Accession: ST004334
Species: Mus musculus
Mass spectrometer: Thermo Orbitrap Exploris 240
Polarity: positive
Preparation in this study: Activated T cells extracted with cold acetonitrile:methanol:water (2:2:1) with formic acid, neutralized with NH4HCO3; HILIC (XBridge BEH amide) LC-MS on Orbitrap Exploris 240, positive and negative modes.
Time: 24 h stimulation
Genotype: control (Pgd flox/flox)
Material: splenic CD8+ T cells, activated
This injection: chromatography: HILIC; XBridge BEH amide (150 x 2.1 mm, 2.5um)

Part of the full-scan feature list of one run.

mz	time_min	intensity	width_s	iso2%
579.971	15.71	1.8e6	13	-
492.908	15.71	1.8e6	18	-
761.018	15.71	1.6e6	13	-
603.932	15.71	1.5e6	15	-
415.965	15.71	1.1e6	14	-
673.955	15.71	1.1e6	12	-
704.955	15.71	9.8e5	16	-
410.905	15.71	9.5e5	20	-
520.920	15.71	9.2e5	25	-
386.944	15.71	9.2e5	17	-
498.469	15.71	7.9e5	15	-
481.917	15.71	7.8e5	17	-
661.974	15.71	7.7e5	10	-
551.451	15.71	7.7e5	15	-
545.890	15.71	7.6e5	17	-
375.958	15.71	7.4e5	23	-
714.956	15.71	7.2e5	13	-
750.898	15.71	7.1e5	16	-
456.966	15.72	1.8e7	19	2
538.969	15.72	1.4e7	17	2
250.949	15.72	1.4e7	29	-
332.952	15.72	8.8e6	26	-
398.924	15.72	7.6e6	26	2
480.927	15.72	6.1e6	21	-
468.947	15.72	3.2e6	16	-
376.942	15.72	2.8e6	24	-
550.950	15.72	2.6e6	15	-
427.945	15.72	2.0e6	16	-
485.987	15.72	1.5e6	13	-
808.940	15.72	1.3e6	15	-
439.926	15.72	1.3e6	18	-
567.990	15.72	1.3e6	13	-
615.913	15.72	1.2e6	15	-
246.933	15.72	1.1e6	26	-
685.935	15.72	1.1e6	13	-
269.995	15.72	1.1e6	21	-
390.994	15.72	9.7e5	20	-
469.936	15.72	9.3e5	17	-
510.449	15.72	8.9e5	15	-
518.967	15.72	8.2e5	21	-
